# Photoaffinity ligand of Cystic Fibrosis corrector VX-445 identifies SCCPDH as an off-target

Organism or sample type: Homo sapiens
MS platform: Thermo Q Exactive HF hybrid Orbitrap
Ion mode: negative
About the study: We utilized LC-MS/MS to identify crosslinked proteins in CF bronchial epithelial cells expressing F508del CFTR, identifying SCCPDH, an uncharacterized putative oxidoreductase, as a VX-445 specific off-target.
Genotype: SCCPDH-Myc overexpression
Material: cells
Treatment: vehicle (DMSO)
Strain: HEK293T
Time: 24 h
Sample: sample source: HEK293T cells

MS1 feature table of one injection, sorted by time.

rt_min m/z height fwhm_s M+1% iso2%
8.60 158.925 2.6e5 2 - -
8.60 608.838 6.2e4 9 - -
8.60 178.940 3.2e4 5 - -
8.61 510.859 1.1e5 10 - -
8.61 706.815 4.8e4 7 - -
8.61 197.895 4.6e4 11 - -
8.61 262.076 3.5e4 6 25 -
8.61 804.793 3.2e4 4 - -
8.61 512.823 2.7e4 6 - -
8.62 164.956 5.6e4 35 - -
8.62 359.050 2.6e4 6 - -
8.63 320.062 5.8e4 17 - -
8.63 412.883 2.7e5 11 - -
8.63 178.884 1.3e5 10 - -
8.63 80.963 4.0e4 7 - -
8.63 266.968 3.2e4 14 - -
8.63 168.990 2.8e4 22 - -
8.64 128.035 1.9e5 3 - -
8.64 116.928 1.3e5 6 - -
8.64 259.023 6.2e4 6 - -
8.64 158.925 1.6e5 2 - -
8.64 132.030 8.9e4 3 - -
8.64 106.041 6.7e4 1 - -
8.65 356.999 3.7e4 7 - -
8.65 146.045 9.6e4 1 - -
8.66 229.012 4.7e4 3 - -
8.67 314.906 1.7e5 15 - -
8.67 116.928 1.5e5 4 - -
8.67 229.012 4.5e4 3 - -
8.68 347.040 1.4e5 6 - -
8.68 445.017 6.3e4 5 15 15
8.68 128.035 1.5e5 19 - -
8.68 630.820 3.6e4 13 - -
8.69 174.956 9.9e4 2 - -
8.69 532.842 4.9e4 12 - -
8.69 216.928 1.0e5 33 - -
8.70 132.029 7.3e4 5 - -
8.71 152.002 6.8e4 2 - -
8.71 411.021 5.1e4 5 - -
8.72 191.019 1.1e5 4 - -
8.72 106.041 9.0e4 1 - -
8.72 313.045 1.0e5 6 - -
8.72 112.985 1.9e5 10 - -
8.72 434.864 3.8e4 17 - -
8.73 116.928 1.7e5 3 - -
8.73 174.956 1.1e5 2 - -
8.74 88.040 3.9e4 7 - -
8.75 152.002 6.5e4 3 - -
8.76 275.089 7.9e4 5 12 -
8.76 336.888 3.7e4 25 - -
8.76 112.985 1.9e5 2 - -
8.77 132.030 7.5e4 12 - -
8.77 211.001 2.4e4 7 - -
8.78 326.989 7.4e4 6 - -
8.80 229.012 2.5e5 6 - -
8.81 219.062 7.3e4 5 9 -
8.82 318.077 2.9e4 5 - -
8.85 116.928 2.1e5 9 - -
8.87 246.073 9.6e4 5 9 -
8.88 100.933 1.1e5 27 - -
8.89 231.932 1.4e5 95 - -
8.90 426.013 4.5e4 5 - -
8.92 112.985 2.2e5 13 - -
8.92 321.131 1.1e5 5 - -
8.92 419.108 3.3e4 5 - -
8.93 253.050 3.8e4 5 - -
8.94 116.928 2.0e5 5 - -
8.97 273.038 8.4e4 12 - -
8.97 174.040 5.6e4 11 - -
9.00 300.049 2.7e5 7 10 -
9.00 398.026 5.8e4 7 16 -
9.02 174.956 1.3e5 23 - -
9.04 184.985 3.1e4 7 - -
9.04 405.092 2.0e5 5 11 -
9.04 195.051 9.7e4 21 - -
9.07 112.985 2.0e5 5 - -
9.08 427.964 2.5e4 11 - -
9.09 308.006 3.3e4 11 - -
9.09 405.983 3.2e4 12 - -
9.10 194.946 1.3e5 2 - -
9.11 93.046 3.6e4 8 - -
9.12 191.019 2.7e5 21 - -
9.12 112.985 2.1e5 2 - -
9.12 116.928 2.2e5 3 - -
9.12 131.082 1.8e5 6 - -
9.12 195.051 1.5e5 10 - -
9.12 118.917 2.8e4 65 - -
9.13 210.028 2.5e5 4 5 -
9.13 252.039 5.6e4 8 - -
9.13 329.988 2.7e4 10 - -
9.15 116.928 2.1e5 9 - -
9.15 112.985 2.0e5 1 - -
9.16 100.933 8.7e4 15 - -
9.17 112.985 2.1e5 3 - -
9.17 280.104 3.6e4 5 - -
9.18 247.057 2.6e5 6 - -
9.18 194.946 1.3e5 2 - -
9.18 229.046 9.0e4 6 9 -
9.18 106.041 6.5e4 1 - -
9.18 345.034 2.4e4 5 - -
9.19 450.173 6.0e4 5 - -
9.19 231.027 8.2e4 6 - -
9.21 194.946 1.3e5 2 - -
9.24 274.105 4.2e4 5 15 -
9.26 322.045 1.4e5 7 11 -
9.27 278.994 2.7e4 7 - -
9.27 187.941 3.8e4 88 - -
9.28 241.012 1.1e5 5 - -
9.28 338.989 2.6e4 5 - -
9.29 362.051 2.0e5 6 - -
9.29 420.022 2.9e4 8 - -
9.30 422.088 1.0e5 5 16 -
9.33 194.946 1.5e5 10 - -
9.34 357.000 8.9e4 25 - -
9.34 117.928 3.4e4 74 - -
9.34 213.085 3.1e4 6 - -
9.34 198.918 2.9e4 35 - -
9.34 336.888 3.3e4 38 - -
9.34 170.987 2.5e4 99 - -
9.35 116.928 2.6e5 5 - -
9.35 195.051 2.5e5 9 - -
9.35 314.906 6.7e4 43 - -
9.35 115.003 5.0e4 9 - -
9.36 112.985 2.1e5 30 - -
9.37 378.982 3.0e4 13 - -
9.38 225.099 2.9e4 6 - -
9.39 128.035 7.0e4 31 - -
9.39 392.013 2.9e4 6 - -
9.40 171.006 1.2e5 6 - -
9.43 131.082 4.8e4 6 - -
9.43 174.956 1.6e5 26 - -
9.44 371.015 4.5e4 6 11 -
9.45 91.030 2.9e4 70 - -
9.48 194.946 1.3e5 6 - -
9.48 334.126 4.2e4 5 - -
9.53 258.039 2.2e5 6 6 -
9.59 549.168 3.0e4 6 25 -
9.61 194.946 1.5e5 18 - -
9.62 784.153 3.1e4 6 34 -
9.64 412.883 4.6e4 42 - -
9.65 434.865 2.6e4 36 - -
9.66 289.033 1.7e5 7 8 -
9.66 387.011 3.4e4 8 - -
9.75 133.014 2.2e5 14 - -
9.75 228.028 2.7e4 9 - -
9.76 116.928 1.8e5 16 - -
9.78 342.088 2.5e5 8 24 5
9.79 134.047 1.3e5 13 - -
9.80 112.985 2.1e5 13 - -
9.80 194.946 1.3e5 10 - -
9.86 409.006 2.8e4 10 - -
9.86 382.551 3.6e4 8 31 -
9.88 91.030 2.9e4 36 - -
9.88 373.102 4.3e4 6 14 -
9.89 275.125 2.5e5 6 - -
9.90 276.128 2.9e4 6 - -
9.92 449.153 5.0e4 5 - -
9.93 261.109 1.3e5 5 10 -
9.93 158.978 6.9e4 46 - -
9.94 354.062 1.2e5 5 - -
9.94 195.051 1.4e5 28 - -
9.96 782.063 4.3e4 6 26 -
9.97 174.956 2.1e5 28 - -
9.97 112.985 1.9e5 5 - -
9.97 761.085 5.9e4 6 25 -
9.97 112.937 1.5e5 4 - -
9.97 730.092 5.7e4 6 31 -
9.97 711.092 5.0e4 4 56 -
9.97 993.660 4.3e4 3 73 -
9.97 475.091 3.4e4 8 - -
9.97 858.059 3.4e4 7 26 -
9.98 760.081 2.5e5 6 - -
9.98 73.569 8.3e4 6 - -
9.99 662.605 4.9e4 4 12 -
9.99 100.933 9.8e4 39 - -
10.00 133.014 2.0e5 2 - -
10.01 174.956 2.2e5 1 - -
10.02 195.051 1.6e5 4 9 -
10.02 192.023 3.4e4 17 - -
10.03 133.014 2.4e5 3 - -
10.04 443.128 4.3e4 4 - -
10.04 290.968 3.2e4 6 - -
10.04 222.057 2.6e4 5 - -
10.04 195.051 1.6e5 2 - -
10.04 884.172 9.3e4 4 30 -
10.05 319.044 9.9e4 6 10 -
10.05 134.027 4.0e4 6 - -
10.06 320.986 2.9e4 7 - -
10.06 465.110 2.7e4 5 - -
10.06 243.042 8.4e4 7 - -
10.06 481.090 3.3e4 4 - -
10.08 90.010 6.7e4 261 - -
10.08 357.000 5.4e4 9 - -
10.08 111.008 4.4e4 17 - -
10.08 341.019 4.7e4 8 - -
10.09 438.996 2.4e4 8 - -
10.10 112.985 1.9e5 3 - -
10.11 104.025 4.1e4 124 - -
10.13 112.985 2.1e5 4 - -
10.14 174.956 2.4e5 7 - -
